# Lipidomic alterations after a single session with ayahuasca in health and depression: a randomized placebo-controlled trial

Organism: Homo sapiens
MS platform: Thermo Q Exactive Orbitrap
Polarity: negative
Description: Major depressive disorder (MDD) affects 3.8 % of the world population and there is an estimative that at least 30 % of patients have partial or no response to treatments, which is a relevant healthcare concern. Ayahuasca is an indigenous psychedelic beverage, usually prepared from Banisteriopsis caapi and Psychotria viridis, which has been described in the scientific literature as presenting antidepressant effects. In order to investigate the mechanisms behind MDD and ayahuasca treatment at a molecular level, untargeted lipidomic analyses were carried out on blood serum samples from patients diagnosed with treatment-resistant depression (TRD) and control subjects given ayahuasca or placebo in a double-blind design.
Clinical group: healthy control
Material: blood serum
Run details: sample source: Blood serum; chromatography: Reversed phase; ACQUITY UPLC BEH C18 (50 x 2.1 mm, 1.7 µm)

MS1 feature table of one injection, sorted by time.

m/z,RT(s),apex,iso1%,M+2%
457.9980,243,9.2e4,-,-
146.9183,243,8.2e4,-,-
494.8279,243,7.8e4,-,-
444.8635,244,1.0e5,-,-
123.0564,244,9.1e4,-,-
294.9425,245,8.5e4,-,-
157.9941,245,7.7e4,-,-
141.0111,246,2.6e5,-,-
317.1603,246,1.1e5,-,-
189.9795,248,9.4e4,-,-
367.8855,248,8.8e4,-,-
257.1029,248,7.7e4,-,-
431.2282,248,8.1e4,-,-
387.2026,250,7.8e4,-,-
512.8383,250,9.6e4,-,-
491.2460,250,8.3e4,-,-
415.2337,250,7.7e4,-,-
217.1080,251,8.3e4,-,-
217.0172,252,1.5e5,-,-
286.9509,252,9.9e4,-,-
161.0455,252,7.9e4,-,-
146.9600,253,1.5e5,-,-
257.1029,253,8.9e4,-,-
329.1605,254,9.4e4,-,-
357.9747,254,7.9e4,-,-
352.9486,256,1.2e5,-,-
141.0630,256,9.9e4,-,-
415.2335,258,7.7e4,-,-
222.9765,260,8.2e4,-,-
307.9930,261,3.0e5,-,-
544.2861,261,7.9e4,-,-
364.2551,261,1.4e5,-,-
141.0111,263,2.8e5,-,-
130.9922,263,2.1e5,-,-
439.2374,263,2.1e5,-,-
146.9598,263,1.5e5,-,-
140.9722,264,1.5e5,-,-
355.0105,264,1.1e5,-,-
231.0872,264,9.5e4,-,-
125.8999,264,1.2e5,-,-
300.9120,264,1.0e5,-,-
240.9454,264,9.5e4,-,-
381.0325,264,8.3e4,-,-
437.2761,264,7.9e4,-,-
358.9513,265,8.5e4,-,-
223.7983,266,1.0e5,-,-
259.1189,266,8.0e4,-,-
376.8914,266,1.0e5,-,-
618.2983,266,9.3e4,-,-
241.1807,267,1.1e5,-,-
100.9336,268,8.7e4,-,-
214.8328,268,7.9e4,-,-
175.0975,269,9.3e4,-,-
379.0035,269,8.3e4,-,-
141.0613,269,1.4e5,-,-
225.1132,269,8.7e4,-,-
457.9980,270,1.0e5,-,-
624.2359,270,9.1e4,-,-
141.0264,270,8.9e4,-,-
301.0775,270,8.1e4,-,-
187.1339,271,8.6e4,-,-
216.9198,272,1.1e5,-,-
435.8609,272,1.0e5,-,-
217.1081,272,9.8e4,-,-
417.3222,272,9.2e4,-,-
448.8462,272,8.5e4,-,-
286.9509,272,8.1e4,-,-
396.1460,272,9.5e4,-,-
243.1601,272,8.5e4,-,-
112.0016,273,1.3e5,-,-
227.1290,273,9.6e4,-,-
274.8790,273,8.1e4,-,-
141.0628,274,1.1e5,-,-
194.9400,274,9.0e4,-,-
270.2521,275,1.8e5,-,-
229.1443,275,8.3e4,-,-
483.2630,275,8.1e4,-,-
159.1026,276,1.1e5,-,-
494.8278,276,7.9e4,-,-
363.2517,277,9.5e4,-,-
171.0663,277,9.0e4,-,-
165.0407,277,8.8e4,-,-
141.0111,277,2.9e5,-,-
414.8729,279,1.0e5,-,-
168.0302,279,9.0e4,-,-
301.0777,279,8.2e4,-,-
375.1662,280,1.1e5,-,-
217.0170,280,1.2e5,-,-
407.2649,280,8.2e4,-,-
375.2751,281,1.9e5,-,-
116.0798,281,8.8e4,-,-
319.0337,281,8.0e4,-,-
127.0765,282,8.2e4,-,-
146.9597,283,1.7e5,-,-
564.3441,283,1.7e5,-,-
118.9182,283,1.4e5,-,-
141.0628,283,9.8e4,-,-
359.2078,283,7.8e4,-,-
140.9722,283,1.4e5,-,-
113.0608,283,9.9e4,-,-
146.9184,283,8.8e4,-,-
146.9720,284,1.9e5,-,-
125.9001,284,1.1e5,-,-
230.9346,285,8.7e4,-,-
307.2641,285,1.4e5,-,-
293.9455,285,9.2e4,-,-
301.1656,285,7.8e4,-,-
157.0355,285,7.8e4,-,-
298.1563,285,7.7e4,-,-
216.9888,287,1.4e5,-,-
358.9451,287,8.2e4,-,-
146.9601,288,1.7e5,-,-
431.2281,288,8.5e4,-,-
229.0445,288,8.3e4,-,-
141.0112,288,3.2e5,-,-
243.1601,288,9.4e4,-,-
257.1030,290,9.4e4,-,-
452.0722,291,7.9e4,-,-
194.9399,291,7.7e4,-,-
147.0133,292,8.6e4,-,-
410.1625,293,8.2e4,-,-
285.2072,293,7.9e4,-,-
365.2362,293,8.3e4,-,-
286.9509,293,8.1e4,-,-
403.1970,293,8.1e4,-,-
149.0094,294,8.6e4,-,-
654.8074,294,8.5e4,-,-
626.3458,295,9.5e4,-,-
376.8914,295,8.3e4,-,-
259.1552,295,8.2e4,-,-
217.1079,295,8.1e4,-,-
508.8128,296,1.0e5,-,-
490.8728,297,8.4e4,-,-
343.1759,297,8.0e4,-,-
407.2652,298,1.0e5,-,-
216.9888,299,1.4e5,-,-
412.9503,299,8.7e4,-,-
230.0280,300,9.9e4,-,-
189.0074,300,9.4e4,-,-
517.0037,300,9.1e4,-,-
550.8396,300,8.5e4,-,-
274.9621,300,8.5e4,-,-
229.1079,301,8.8e4,-,-
165.0408,301,7.8e4,-,-
389.0765,301,9.5e4,-,-
568.9477,301,7.9e4,-,-
251.1482,301,7.7e4,-,-
140.9725,302,1.5e5,-,-
141.0244,302,1.3e5,-,-
141.0627,302,1.3e5,-,-
547.3118,302,9.2e4,-,-
391.3158,302,8.9e4,-,-
225.1134,302,8.2e4,-,-
146.9188,302,7.8e4,-,-
216.9183,303,1.6e5,-,-
317.1604,303,1.4e5,-,-
418.9130,303,1.0e5,-,-
299.1499,303,1.0e5,-,-
423.3841,303,8.5e4,-,-
149.0607,303,7.9e4,-,-
157.0356,303,7.7e4,-,-
229.0447,304,9.0e4,-,-
175.0975,304,8.9e4,-,-
301.9805,304,7.9e4,-,-
142.0121,305,8.5e4,-,-
297.2799,305,8.4e4,-,-
283.1916,305,8.0e4,-,-
259.1188,305,7.9e4,-,-
290.9058,305,7.8e4,-,-
146.9602,306,1.8e5,-,-
300.0808,306,1.2e5,-,-
301.1294,306,8.0e4,-,-
197.9631,306,2.2e5,-,-
379.0034,306,8.2e4,-,-
129.0194,306,8.0e4,-,-
578.3459,307,1.5e5,-,-
217.0173,307,1.4e5,-,-
492.2470,307,8.2e4,-,-
216.9850,307,7.9e4,-,-
178.0954,308,1.0e5,-,-
624.2363,308,9.7e4,-,-
216.9152,308,9.4e4,-,-
271.1188,308,9.2e4,-,-
621.0011,308,7.8e4,-,-
141.0611,309,1.4e5,-,-
280.2363,309,1.4e5,-,-
171.0200,309,1.3e5,-,-
293.9453,310,8.7e4,-,-
602.3463,312,2.3e5,28,-
375.2752,313,3.1e5,-,-
175.0975,313,7.8e4,-,-
671.2678,314,2.4e5,41,-
698.2864,314,2.1e5,39,-
681.2964,314,2.1e5,48,-
113.0608,314,9.1e4,-,-
413.2210,314,8.9e4,-,-
256.9581,314,8.0e4,-,-
217.1082,314,1.0e5,-,-
122.0328,314,1.0e5,-,-
285.2708,314,9.8e4,-,-
